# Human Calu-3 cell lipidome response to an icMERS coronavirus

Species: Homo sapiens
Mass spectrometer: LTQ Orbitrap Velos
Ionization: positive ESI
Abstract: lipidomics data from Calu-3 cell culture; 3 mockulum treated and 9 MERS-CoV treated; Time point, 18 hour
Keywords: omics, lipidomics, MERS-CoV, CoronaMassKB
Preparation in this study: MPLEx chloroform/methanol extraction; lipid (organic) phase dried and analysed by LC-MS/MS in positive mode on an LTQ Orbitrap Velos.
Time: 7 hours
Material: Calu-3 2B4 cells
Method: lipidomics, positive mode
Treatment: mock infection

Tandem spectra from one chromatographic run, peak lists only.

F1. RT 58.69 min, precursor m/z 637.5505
msms = [
    (307.2972, 100),
    (581.2855, 32),
    (619.6288, 31),
    (305.2510, 7),
    (311.2664, 6),
    (289.3035, 4),
    (213.0953, 3),
    (227.1914, 3),
    (563.5664, 2),
    (371.3579, 2),
    (199.1293, 2),
    (620.5167, 2),
    (171.0602, 2),
    (185.1232, 2)
]

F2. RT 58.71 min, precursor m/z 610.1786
msms = [
    (355.0685, 100),
    (221.0837, 34),
    (281.0501, 23),
    (400.9830, 16),
    (266.9982, 16),
    (285.0087, 16),
    (149.0444, 12),
    (415.0352, 11),
    (299.0605, 10),
    (147.0652, 7),
    (239.0942, 7),
    (326.9645, 4),
    (418.9938, 3),
    (344.9753, 2)
]

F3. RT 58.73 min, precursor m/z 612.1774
msms = [
    (357.0664, 100),
    (355.0686, 62),
    (221.0837, 44),
    (356.0694, 42),
    (281.0501, 24),
    (402.9809, 24),
    (149.0444, 20),
    (266.9981, 19),
    (285.0087, 19),
    (283.0473, 19),
    (223.0801, 17),
    (287.0058, 14),
    (268.9952, 14),
    (147.0651, 13)
]

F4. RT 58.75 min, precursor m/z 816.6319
msms = [
    (183.9776, 100),
    (184.9791, 25),
    (757.5381, 17),
    (185.9591, 10),
    (773.5107, 9),
    (693.5585, 3)
]

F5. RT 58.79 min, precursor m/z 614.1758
msms = [
    (357.0667, 100),
    (359.0641, 59),
    (358.0669, 53),
    (223.0802, 42),
    (283.0471, 36),
    (221.0837, 36),
    (356.0689, 32),
    (268.9950, 29),
    (287.0061, 28),
    (149.0444, 27),
    (404.9783, 22),
    (355.0687, 21),
    (222.0845, 20),
    (402.9803, 19)
]

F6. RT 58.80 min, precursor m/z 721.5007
msms = [
    (183.9622, 100),
    (184.9555, 24),
    (580.5774, 7),
    (597.5577, 5),
    (663.4598, 5),
    (581.5660, 4),
    (598.6535, 4),
    (185.9953, 4),
    (575.5585, 4),
    (703.6093, 3),
    (705.6155, 2)
]

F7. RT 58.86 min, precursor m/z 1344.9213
msms = [
    (611.6722, 100),
    (1204.1792, 88),
    (309.2885, 76),
    (816.8379, 74),
    (476.8613, 70),
    (1328.0353, 64),
    (1007.5612, 62),
    (902.0536, 57),
    (752.9587, 56),
    (1189.1619, 53),
    (1117.2294, 49),
    (812.8214, 41),
    (664.6327, 40),
    (1257.0018, 36)
]

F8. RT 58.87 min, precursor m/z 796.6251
msms = [
    (655.6235, 100),
    (183.9975, 35),
    (736.5898, 10),
    (737.5820, 5)
]

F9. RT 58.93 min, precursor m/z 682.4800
msms = [
    (311.2897, 100),
    (665.5456, 83),
    (297.3110, 69),
    (664.6976, 45),
    (283.2947, 32),
    (562.5345, 12),
    (372.3774, 10),
    (584.5364, 10),
    (311.8899, 9),
    (442.4254, 9),
    (524.7155, 9),
    (502.8167, 9),
    (411.2187, 9),
    (523.2707, 7)
]

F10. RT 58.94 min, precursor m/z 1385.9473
msms = [
    (1368.0580, 100),
    (668.7337, 67),
    (1094.1099, 65),
    (1325.3127, 65),
    (1225.6495, 62),
    (985.7064, 59),
    (723.6053, 47),
    (1340.0579, 46),
    (537.6212, 38),
    (1351.8132, 35),
    (770.8655, 32),
    (760.7468, 30),
    (782.7418, 27),
    (762.6233, 27)
]

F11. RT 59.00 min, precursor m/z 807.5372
msms = [
    (184.0726, 100),
    (725.3724, 82),
    (748.5577, 32),
    (624.5676, 31),
    (666.5932, 15),
    (747.5266, 11),
    (262.2520, 10),
    (146.9815, 10),
    (142.1224, 8),
    (264.2685, 8),
    (185.0768, 8),
    (504.3445, 6),
    (627.5873, 6),
    (97.1007, 4)
]

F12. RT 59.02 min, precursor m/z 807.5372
msms = [
    (666.6972, 100),
    (725.4783, 53),
    (748.6701, 42),
    (726.4579, 27),
    (665.6411, 21),
    (608.6704, 15),
    (638.5875, 11),
    (747.6698, 10),
    (749.6130, 10),
    (627.7111, 9),
    (626.7220, 6),
    (183.9934, 6),
    (606.7755, 5),
    (420.4854, 5)
]

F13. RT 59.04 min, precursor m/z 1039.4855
msms = [
    (980.7532, 100),
    (1022.8212, 76),
    (1021.8474, 69),
    (854.0137, 58),
    (747.6402, 48),
    (799.9112, 43),
    (713.8685, 39),
    (745.1117, 37),
    (1021.1043, 35),
    (942.8720, 35),
    (1031.2646, 32),
    (819.8747, 32),
    (880.0883, 32),
    (870.9771, 30)
]

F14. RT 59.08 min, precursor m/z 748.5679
msms = [
    (607.6759, 100),
    (184.0349, 18),
    (606.7194, 15),
    (605.7234, 9),
    (185.0270, 4)
]

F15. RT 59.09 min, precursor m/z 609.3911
msms = [
    (497.2700, 100),
    (553.3328, 53),
    (496.2672, 50),
    (441.2078, 11),
    (552.3295, 10),
    (440.2053, 10),
    (609.3943, 7),
    (495.2643, 5)
]

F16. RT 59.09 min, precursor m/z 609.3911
msms = [
    (553.3560, 100),
    (355.0702, 48),
    (552.3992, 26),
    (497.3004, 9),
    (496.2907, 4),
    (281.0689, 3),
    (371.0822, 3)
]

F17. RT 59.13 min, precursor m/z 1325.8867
msms = [
    (663.5333, 100),
    (607.4601, 33),
    (495.3233, 31),
    (551.3862, 22),
    (439.2517, 6),
    (383.1783, 2)
]

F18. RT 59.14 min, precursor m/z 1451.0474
msms = [
    (606.6030, 100),
    (607.7172, 58),
    (605.6625, 56),
    (789.2021, 47),
    (608.7805, 43),
    (704.9488, 41),
    (747.6066, 40),
    (706.5869, 39),
    (810.6230, 39),
    (1434.1050, 37),
    (564.6648, 37),
    (748.5781, 30),
    (750.7460, 29),
    (703.5939, 28)
]

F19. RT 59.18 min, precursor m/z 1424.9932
msms = [
    (1407.1980, 100),
    (810.6709, 82),
    (768.9295, 48),
    (618.4482, 33),
    (762.6469, 32),
    (1192.9606, 32),
    (613.6361, 29),
    (1194.2004, 27),
    (747.8201, 23),
    (724.5957, 22),
    (906.1337, 22),
    (507.4028, 21),
    (954.2035, 20),
    (1370.6595, 20)
]

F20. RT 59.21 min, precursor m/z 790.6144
msms = [
    (184.0522, 100),
    (185.0289, 20),
    (186.0077, 3),
    (406.3903, 2)
]

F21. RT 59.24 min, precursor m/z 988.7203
msms = [
    (970.8406, 100),
    (352.2652, 25),
    (646.8608, 24),
    (810.7352, 21),
    (930.8456, 18),
    (816.7422, 16),
    (971.7283, 15),
    (952.6584, 13),
    (794.6926, 12),
    (784.7494, 12),
    (838.2859, 11),
    (657.5122, 11),
    (703.8663, 11),
    (912.8992, 10)
]

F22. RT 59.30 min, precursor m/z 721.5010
msms = [
    (184.0018, 100),
    (580.6328, 15),
    (185.0527, 15),
    (703.7120, 6),
    (579.7538, 4),
    (606.7435, 2)
]

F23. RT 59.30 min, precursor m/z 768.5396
msms = [
    (627.5298, 100),
    (605.5485, 88),
    (164.0078, 87),
    (120.9656, 45),
    (709.5114, 43),
    (184.0727, 43),
    (146.9814, 22),
    (563.5378, 22),
    (725.5065, 20),
    (585.5209, 11),
    (441.2360, 8),
    (250.2520, 7),
    (341.3039, 5),
    (265.2517, 4)
]

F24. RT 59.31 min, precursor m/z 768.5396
msms = [
    (725.5922, 100),
    (709.6377, 99),
    (627.6755, 88),
    (708.7977, 9),
    (407.4201, 8),
    (645.6811, 6),
    (613.6870, 6),
    (406.3976, 6),
    (588.7000, 6),
    (163.9595, 5),
    (408.4036, 4),
    (184.0343, 4),
    (605.7094, 4),
    (606.6946, 3)
]

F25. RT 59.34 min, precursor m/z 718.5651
msms = [
    (184.0728, 100),
    (340.2921, 17),
    (341.2945, 10),
    (339.2886, 10),
    (718.5706, 4),
    (326.2764, 4),
    (325.2728, 3),
    (327.2791, 2),
    (379.2793, 2),
    (354.3077, 2)
]

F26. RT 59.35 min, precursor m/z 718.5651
msms = [
    (379.2995, 100),
    (577.5989, 75),
    (378.2995, 73),
    (183.9997, 65),
    (380.2922, 56),
    (700.6619, 36),
    (393.3265, 35),
    (340.3182, 26),
    (392.3139, 21),
    (339.3150, 18),
    (394.3163, 17),
    (341.3210, 14),
    (699.7068, 11),
    (365.3062, 10)
]

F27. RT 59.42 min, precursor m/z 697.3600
msms = [
    (323.3029, 100),
    (680.2185, 64),
    (339.9825, 30),
    (305.2728, 20),
    (678.7945, 3),
    (322.2052, 2)
]

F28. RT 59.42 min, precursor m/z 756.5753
msms = [
    (364.2916, 100),
    (365.2941, 62),
    (363.2881, 56),
    (393.2942, 16),
    (392.2930, 11),
    (394.2964, 9),
    (697.5147, 9),
    (184.0726, 5),
    (295.3178, 5),
    (146.9813, 5),
    (95.0848, 5),
    (615.5694, 5),
    (391.3190, 4),
    (294.3145, 4)
]

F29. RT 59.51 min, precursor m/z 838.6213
msms = [
    (779.6375, 100),
    (183.9970, 67),
    (778.6775, 52),
    (653.6481, 45),
    (655.6315, 15),
    (654.6443, 9),
    (777.6160, 5),
    (751.7539, 2)
]

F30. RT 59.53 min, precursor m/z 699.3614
msms = [
    (682.2975, 100),
    (323.3050, 77),
    (325.3008, 51),
    (324.3009, 30),
    (342.0341, 26),
    (339.9677, 19),
    (681.2381, 12),
    (341.0629, 10),
    (307.2812, 7),
    (682.9498, 2)
]

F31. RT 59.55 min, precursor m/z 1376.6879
msms = [
    (1087.1205, 100),
    (1194.8049, 96),
    (1012.8904, 91),
    (1359.9834, 78),
    (1216.0476, 69),
    (1318.0573, 69),
    (863.0358, 66),
    (1229.1680, 66),
    (964.7965, 61),
    (665.5341, 58),
    (660.8486, 57),
    (712.1442, 55),
    (1083.4745, 51),
    (769.4277, 50)
]

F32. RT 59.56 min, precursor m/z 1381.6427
msms = [
    (814.8281, 100),
    (1364.1219, 15),
    (729.7196, 14),
    (650.3708, 11),
    (815.6541, 9),
    (1066.2684, 8),
    (624.5637, 8),
    (1169.5155, 7),
    (816.7131, 7),
    (1079.9525, 6),
    (1011.4059, 6),
    (1321.9674, 6),
    (819.7582, 5),
    (1139.8822, 5)
]

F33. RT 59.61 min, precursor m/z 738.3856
msms = [
    (695.5020, 100),
    (295.2692, 9),
    (294.2486, 9),
    (378.2139, 7),
    (400.2614, 5),
    (615.5588, 4),
    (597.6389, 4),
    (720.6138, 4),
    (679.5317, 3),
    (575.6285, 3),
    (163.9800, 3),
    (414.3091, 3),
    (361.3308, 2),
    (640.5792, 2)
]

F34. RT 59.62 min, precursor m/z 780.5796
msms = [
    (639.6663, 100),
    (418.3708, 91),
    (393.3589, 85),
    (392.3601, 74),
    (762.6940, 42),
    (721.5712, 40),
    (394.3528, 35),
    (390.3564, 30),
    (388.3539, 30),
    (364.3370, 27),
    (363.3548, 23),
    (421.3964, 19),
    (387.3455, 18),
    (417.4751, 17)
]

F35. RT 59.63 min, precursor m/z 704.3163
msms = [
    (563.6265, 100),
    (183.9588, 94),
    (365.3403, 88),
    (364.2271, 67),
    (686.6635, 56),
    (366.3111, 34),
    (378.4409, 19),
    (685.6497, 18),
    (392.3451, 16),
    (340.3769, 15),
    (339.3940, 10),
    (687.6639, 7),
    (393.3929, 7),
    (643.4784, 7)
]

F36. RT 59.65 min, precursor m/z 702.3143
msms = [
    (339.2880, 100),
    (702.3183, 66),
    (364.2591, 16),
    (266.2831, 7),
    (367.3518, 3),
    (135.1172, 3),
    (265.2510, 3),
    (311.2531, 3),
    (313.2692, 3),
    (121.1014, 3),
    (509.6960, 2),
    (375.1682, 2),
    (558.4861, 2),
    (441.3890, 2)
]

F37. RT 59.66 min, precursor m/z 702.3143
msms = [
    (364.3132, 100),
    (339.3262, 32),
    (684.7344, 14),
    (390.3680, 4),
    (392.3480, 3),
    (266.1758, 3)
]

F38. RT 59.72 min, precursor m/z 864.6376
msms = [
    (183.9776, 100),
    (782.6484, 50),
    (805.6808, 28),
    (679.7079, 16),
    (804.6467, 10),
    (777.7278, 7),
    (681.7275, 7),
    (846.7283, 3),
    (552.4166, 2),
    (806.5749, 2),
    (578.5270, 2)
]

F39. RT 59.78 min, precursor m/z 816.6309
msms = [
    (184.0317, 100),
    (185.0031, 27),
    (631.6965, 23),
    (757.6512, 18),
    (186.0152, 10),
    (773.6392, 9),
    (693.5869, 9),
    (675.7162, 4),
    (798.8393, 4),
    (432.3632, 3),
    (369.1856, 3),
    (718.7064, 2),
    (799.7360, 2)
]

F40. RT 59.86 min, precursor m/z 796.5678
msms = [
    (184.0727, 100),
    (655.5642, 25),
    (369.3352, 13),
    (656.5677, 4),
    (185.0764, 2)
]

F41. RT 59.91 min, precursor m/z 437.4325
msms = [
    (383.3678, 100),
    (363.3618, 13),
    (345.3488, 4),
    (365.3833, 3),
    (419.3836, 2),
    (347.4225, 2)
]

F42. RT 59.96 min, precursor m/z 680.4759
msms = [
    (662.5861, 100),
    (663.4357, 64),
    (624.4071, 43),
    (622.6356, 18),
    (583.5854, 17),
    (645.6360, 15),
    (644.5721, 13),
    (561.4348, 11),
    (311.2468, 11),
    (598.5809, 11),
    (606.4464, 9),
    (621.7891, 9),
    (620.6465, 9),
    (441.3676, 9)
]

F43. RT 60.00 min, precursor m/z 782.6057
msms = [
    (723.5274, 100),
    (146.9815, 74),
    (599.4950, 69),
    (184.0728, 64),
    (390.3073, 20),
    (577.4982, 20),
    (577.5720, 19),
    (418.3386, 19),
    (391.3116, 15),
    (419.3420, 14),
    (389.3040, 12),
    (641.5847, 10),
    (417.3355, 7),
    (392.3229, 7)
]

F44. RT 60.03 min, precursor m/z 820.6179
msms = [
    (761.5424, 100),
    (184.0727, 87),
    (820.6169, 26),
    (637.5506, 25),
    (615.5682, 21),
    (146.9814, 17),
    (679.5595, 11),
    (164.0079, 7),
    (777.5367, 5),
    (657.5781, 4)
]

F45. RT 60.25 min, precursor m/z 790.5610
msms = [
    (605.6324, 100),
    (184.0018, 69),
    (185.0086, 15),
    (747.6078, 7),
    (186.0078, 4),
    (649.6431, 2),
    (591.6833, 2)
]

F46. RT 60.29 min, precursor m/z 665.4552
msms = [
    (553.3323, 100),
    (609.3950, 48),
    (552.3289, 44),
    (497.2697, 16),
    (496.2665, 12),
    (608.3914, 9),
    (665.4464, 7),
    (551.3250, 5),
    (311.2939, 2)
]

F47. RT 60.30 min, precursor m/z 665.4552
msms = [
    (609.4432, 100),
    (608.6122, 69),
    (553.3952, 10),
    (607.6769, 8),
    (552.4268, 7),
    (610.0692, 4)
]

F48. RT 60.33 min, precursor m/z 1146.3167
msms = [
    (1112.4137, 100),
    (1110.9883, 84),
    (769.7280, 69),
    (1087.1675, 63),
    (1130.6033, 60),
    (1104.0710, 47),
    (1129.0800, 46),
    (1111.6847, 45),
    (591.1722, 45),
    (429.1780, 43),
    (355.1724, 38),
    (965.9358, 38),
    (539.2120, 35),
    (837.7866, 33)
]

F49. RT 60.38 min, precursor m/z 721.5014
msms = [
    (183.9951, 100),
    (364.3084, 17),
    (184.9914, 16),
    (704.6922, 14),
    (705.5831, 13),
    (663.6041, 7),
    (703.6835, 7),
    (679.6818, 6),
    (185.9819, 4),
    (624.7415, 4),
    (565.6685, 4),
    (662.7795, 3),
    (597.5522, 3),
    (623.6888, 3)
]

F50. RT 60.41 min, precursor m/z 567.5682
msms = [
    (281.8406, 100),
    (328.3622, 43),
    (311.2878, 35),
    (548.6057, 32),
    (549.5774, 8),
    (329.3323, 6),
    (312.2981, 3)
]

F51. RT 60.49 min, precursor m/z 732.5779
msms = [
    (365.3209, 100),
    (364.3415, 71),
    (393.3295, 54),
    (366.2897, 53),
    (714.6526, 43),
    (392.3576, 35),
    (394.3281, 32),
    (368.3620, 32),
    (369.3649, 24),
    (367.3482, 17),
    (184.0195, 13),
    (340.3312, 13),
    (339.3375, 9),
    (341.3490, 8)
]

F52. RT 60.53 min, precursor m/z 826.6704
msms = [
    (184.0726, 100),
    (783.5262, 25),
    (685.5502, 24),
    (185.0764, 17),
    (164.0078, 13),
    (120.9656, 11),
    (487.2200, 9),
    (222.0128, 7),
    (335.3293, 5),
    (186.0772, 5),
    (703.5614, 4),
    (605.5479, 3),
    (146.9816, 3),
    (124.9991, 3)
]

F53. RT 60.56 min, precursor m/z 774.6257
msms = [
    (184.0727, 100),
    (185.0763, 16),
    (186.0771, 5)
]

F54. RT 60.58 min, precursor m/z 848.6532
msms = [
    (848.6541, 100),
    (184.0727, 18),
    (185.0765, 1),
    (124.9994, 1)
]

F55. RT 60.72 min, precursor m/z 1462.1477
msms = [
    (731.7097, 100),
    (732.7287, 87),
    (730.6778, 78),
    (392.4425, 34),
    (393.3448, 33),
    (981.9298, 26),
    (589.7487, 20),
    (590.6341, 14),
    (339.3152, 13),
    (1008.4954, 12),
    (1444.9827, 11),
    (980.9928, 10),
    (591.8122, 10),
    (714.8153, 10)
]

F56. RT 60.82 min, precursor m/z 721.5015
msms = [
    (183.9360, 100),
    (184.9204, 9),
    (703.6256, 6),
    (580.6066, 4),
    (702.6758, 3),
    (704.6414, 3),
    (661.5704, 2),
    (370.8595, 2)
]

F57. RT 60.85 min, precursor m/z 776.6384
msms = [
    (184.0193, 100),
    (652.6598, 34),
    (184.9537, 21),
    (776.6274, 12),
    (185.9421, 5),
    (733.5637, 3)
]

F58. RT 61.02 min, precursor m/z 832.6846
msms = [
    (691.6955, 100),
    (633.6913, 15),
    (447.4227, 15),
    (773.6917, 14),
    (789.6574, 13),
    (418.3418, 12),
    (647.6813, 10),
    (814.8279, 10),
    (803.4092, 9),
    (184.0227, 9),
    (446.4113, 7),
    (448.3947, 7),
    (823.6044, 5),
    (415.4240, 5)
]

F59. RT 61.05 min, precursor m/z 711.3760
msms = [
    (565.6154, 100),
    (337.3667, 79),
    (694.2180, 47),
    (587.6250, 46),
    (591.6462, 28),
    (340.0102, 20),
    (319.3499, 17),
    (613.6918, 14),
    (612.6060, 14),
    (590.6598, 11),
    (442.3715, 4),
    (692.5427, 4),
    (441.3112, 4),
    (586.5739, 2)
]

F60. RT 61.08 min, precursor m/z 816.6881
msms = [
    (184.0727, 100),
    (185.0763, 30),
    (186.0770, 20),
    (124.9994, 4),
    (187.0803, 2)
]

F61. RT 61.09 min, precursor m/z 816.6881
msms = [
    (183.9669, 100),
    (184.9684, 37),
    (798.7285, 29),
    (185.9448, 23),
    (631.5726, 20),
    (773.5898, 9),
    (757.6006, 8),
    (799.7502, 4),
    (718.6837, 3),
    (756.9575, 3),
    (187.0585, 3),
    (807.2333, 2),
    (675.6818, 2),
    (794.9445, 2)
]

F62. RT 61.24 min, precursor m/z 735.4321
msms = [
    (379.3384, 100),
    (183.9749, 43),
    (361.3467, 38),
    (718.1867, 36),
    (594.6646, 29),
    (321.9641, 26),
    (593.6171, 24),
    (611.5828, 20),
    (637.6181, 16),
    (589.5888, 13),
    (615.6487, 10),
    (592.6314, 9),
    (495.3058, 5),
    (716.6101, 5)
]

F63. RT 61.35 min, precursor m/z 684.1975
msms = [
    (341.0167, 100),
    (355.0686, 56),
    (359.0273, 44),
    (221.0838, 41),
    (429.0872, 33),
    (281.0502, 19),
    (149.0444, 19),
    (225.0422, 17),
    (400.9831, 14),
    (207.0316, 13),
    (147.0652, 12),
    (266.9982, 11),
    (285.0087, 10),
    (299.0605, 8)
]

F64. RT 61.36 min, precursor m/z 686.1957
msms = [
    (343.0142, 100),
    (341.0164, 92),
    (221.0836, 57),
    (357.0663, 55),
    (342.0169, 51),
    (355.0685, 51),
    (431.0850, 47),
    (361.0248, 46),
    (359.0271, 41),
    (149.0443, 35),
    (356.0693, 30),
    (225.0423, 25),
    (360.0273, 24),
    (281.0499, 21)
]

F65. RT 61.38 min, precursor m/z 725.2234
msms = [
    (364.2492, 100),
    (681.5324, 58),
    (365.2833, 52),
    (666.5245, 37),
    (682.6492, 37),
    (707.7260, 36),
    (600.5464, 28),
    (627.6140, 26),
    (362.2892, 23),
    (361.4434, 20),
    (706.7226, 19),
    (601.5859, 14),
    (667.4105, 11),
    (708.6220, 9)
]

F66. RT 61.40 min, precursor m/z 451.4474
msms = [
    (397.4190, 100),
    (377.3952, 14),
    (359.3873, 4),
    (379.3852, 3),
    (361.3822, 3)
]

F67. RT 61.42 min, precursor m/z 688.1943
msms = [
    (343.0143, 100),
    (357.0663, 58),
    (361.0247, 51),
    (344.0146, 43),
    (345.0121, 43),
    (221.0836, 42),
    (342.0172, 34),
    (341.0161, 31),
    (431.0846, 31),
    (149.0443, 30),
    (223.0796, 29),
    (433.0835, 26),
    (358.0664, 25),
    (359.0613, 24)
]

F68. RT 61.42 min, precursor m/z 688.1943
msms = [
    (431.1464, 100),
    (433.1385, 86),
    (432.1599, 54),
    (430.1754, 25),
    (357.1296, 22),
    (429.1269, 16),
    (343.0632, 14),
    (359.1207, 10),
    (358.0997, 8),
    (344.0726, 7),
    (345.0592, 7),
    (355.0992, 7),
    (356.1256, 6),
    (342.1026, 6)
]

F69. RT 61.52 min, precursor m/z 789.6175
msms = [
    (184.0067, 100),
    (184.9727, 11),
    (322.3091, 5),
    (771.7280, 3),
    (691.6506, 2)
]

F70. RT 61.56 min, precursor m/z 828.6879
msms = [
    (184.0726, 100),
    (164.0078, 28),
    (785.5429, 27),
    (687.5659, 26),
    (120.9656, 20),
    (489.2356, 10),
    (335.3294, 9),
    (665.5832, 5),
    (145.9972, 4),
    (705.5759, 4),
    (185.0761, 3),
    (463.2208, 3),
    (473.2992, 3),
    (121.1007, 2)
]

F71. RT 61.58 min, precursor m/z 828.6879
msms = [
    (785.6359, 100),
    (666.7433, 21),
    (687.6706, 15),
    (705.6500, 9),
    (184.0055, 8),
    (442.3458, 7),
    (629.6418, 6),
    (507.2722, 3),
    (810.8096, 3),
    (468.4632, 3),
    (769.6366, 2),
    (665.7145, 2)
]

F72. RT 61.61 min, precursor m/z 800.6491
msms = [
    (659.6348, 100),
    (183.9708, 85),
    (740.6305, 6)
]

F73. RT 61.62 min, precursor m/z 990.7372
msms = [
    (972.8472, 100),
    (648.7262, 51),
    (973.9357, 43),
    (796.7830, 43),
    (930.8389, 36),
    (828.8021, 17),
    (426.1099, 14),
    (850.7643, 13),
    (831.4838, 13),
    (810.9424, 13),
    (903.1484, 11),
    (932.8305, 11),
    (867.7403, 10),
    (948.2268, 9)
]

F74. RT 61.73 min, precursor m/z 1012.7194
msms = [
    (1012.7239, 100),
    (850.6719, 12),
    (851.6760, 6)
]

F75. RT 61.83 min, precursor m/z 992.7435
msms = [
    (974.8629, 100),
    (975.8234, 77),
    (933.7421, 45),
    (810.7305, 31),
    (934.7460, 29),
    (649.8353, 20),
    (818.6052, 19),
    (932.7463, 18),
    (635.7610, 16),
    (852.8431, 16),
    (888.8477, 15),
    (833.7445, 14),
    (797.6524, 13),
    (846.9379, 13)
]

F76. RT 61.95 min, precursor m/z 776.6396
msms = [
    (184.0115, 100),
    (652.6893, 32),
    (184.9998, 22),
    (185.9907, 6),
    (733.5895, 3)
]

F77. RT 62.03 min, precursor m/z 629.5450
msms = [
    (313.2515, 100),
    (629.5443, 51),
    (387.2880, 26),
    (201.1630, 22),
    (295.2410, 20),
    (215.1787, 20),
    (331.2619, 10),
    (173.1318, 9),
    (159.1163, 9),
    (187.1475, 8),
    (131.0850, 7),
    (135.1163, 7),
    (145.1007, 7),
    (133.1007, 6)
]

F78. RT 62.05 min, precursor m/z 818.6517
msms = [
    (184.0726, 100),
    (185.0763, 25),
    (186.0770, 12),
    (124.9993, 3)
]

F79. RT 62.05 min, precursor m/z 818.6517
msms = [
    (183.9558, 100),
    (633.6179, 52),
    (184.9435, 31),
    (434.3211, 20),
    (185.9896, 16),
    (759.5815, 12),
    (800.6676, 10),
    (385.3343, 4),
    (775.6544, 4),
    (677.7202, 2),
    (187.0376, 2)
]

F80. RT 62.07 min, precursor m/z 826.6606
msms = [
    (685.6835, 100),
    (183.9848, 69),
    (826.6724, 28),
    (627.5907, 19),
    (725.5306, 7),
    (684.8167, 5),
    (184.9719, 4),
    (767.6613, 4),
    (222.0094, 3),
    (683.7014, 3),
    (783.6454, 3)
]

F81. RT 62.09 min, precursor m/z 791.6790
msms = [
    (184.0248, 100),
    (185.0063, 21),
    (606.6702, 8),
    (186.0159, 6),
    (773.7780, 5),
    (772.8524, 3)
]

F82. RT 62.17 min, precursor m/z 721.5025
msms = [
    (183.9970, 100),
    (580.6819, 29),
    (703.6724, 13),
    (185.0652, 11),
    (702.7790, 5),
    (661.6765, 5),
    (597.5930, 4),
    (704.7568, 4),
    (579.6722, 3),
    (686.7117, 2),
    (395.4784, 2),
    (660.7741, 2)
]

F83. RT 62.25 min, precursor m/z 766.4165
msms = [
    (184.0726, 100),
    (146.9812, 19),
    (120.9656, 18),
    (164.0076, 15),
    (294.3149, 8),
    (668.4703, 8),
    (295.3175, 7),
    (124.9994, 7),
    (323.3489, 6),
    (95.0848, 6),
    (279.2682, 6),
    (322.3462, 6),
    (121.1006, 5),
    (185.0766, 5)
]

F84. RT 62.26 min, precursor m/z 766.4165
msms = [
    (723.5327, 100),
    (707.5557, 71),
    (625.5587, 27),
    (668.5242, 23),
    (183.9764, 17),
    (641.6334, 6),
    (748.6885, 6),
    (603.7166, 5),
    (749.4664, 4),
    (706.7390, 4),
    (643.6786, 4),
    (406.3669, 3),
    (428.2750, 3),
    (323.3036, 3)
]

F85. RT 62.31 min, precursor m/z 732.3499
msms = [
    (184.0217, 100),
    (591.6422, 38),
    (393.3644, 16),
    (392.3452, 11),
    (714.7173, 9),
    (394.4122, 6),
    (364.3117, 4),
    (365.3747, 4),
    (340.4228, 4),
    (713.8228, 3),
    (366.3856, 2)
]

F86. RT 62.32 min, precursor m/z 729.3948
msms = [
    (712.5396, 100),
    (352.4363, 95),
    (711.8084, 83),
    (351.4082, 47),
    (342.1043, 33),
    (669.8876, 32),
    (390.4686, 30),
    (391.4756, 29),
    (392.4516, 24),
    (340.1884, 22),
    (710.8594, 21),
    (343.0573, 21),
    (670.6624, 20),
    (393.4240, 16)
]

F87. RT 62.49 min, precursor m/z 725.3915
msms = [
    (351.3749, 100),
    (708.4350, 32),
    (333.3364, 27),
    (340.1081, 24),
    (707.6475, 10),
    (364.2882, 2),
    (706.4841, 2),
    (263.2948, 2)
]

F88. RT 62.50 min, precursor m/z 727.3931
msms = [
    (710.2284, 100),
    (351.3961, 98),
    (353.4200, 73),
    (352.3668, 50),
    (342.0944, 23),
    (340.0913, 20),
    (333.3462, 19),
    (668.5640, 17),
    (708.7144, 17),
    (335.3278, 15),
    (341.2164, 10),
    (454.4993, 9),
    (334.3878, 9),
    (364.3732, 5)
]

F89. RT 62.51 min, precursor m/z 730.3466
msms = [
    (392.3257, 100),
    (393.3488, 80),
    (713.6796, 49),
    (364.2917, 24),
    (339.3491, 22),
    (340.2927, 20),
    (712.7349, 14),
    (365.2780, 12),
    (671.6647, 10),
    (184.0175, 8),
    (368.3849, 8),
    (633.6788, 7),
    (367.4091, 6),
    (405.4749, 4)
]

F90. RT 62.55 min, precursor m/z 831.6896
msms = [
    (183.9695, 100),
    (813.7778, 34),
    (788.6154, 33),
    (669.7313, 14),
    (690.7355, 5),
    (787.7413, 4),
    (668.7931, 3),
    (708.6569, 3)
]

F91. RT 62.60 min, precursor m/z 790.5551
msms = [
    (183.9687, 100),
    (605.5844, 26),
    (184.9593, 9),
    (666.6628, 9),
    (771.7115, 4),
    (649.6041, 3),
    (772.7375, 3),
    (731.5182, 3),
    (747.4771, 2)
]
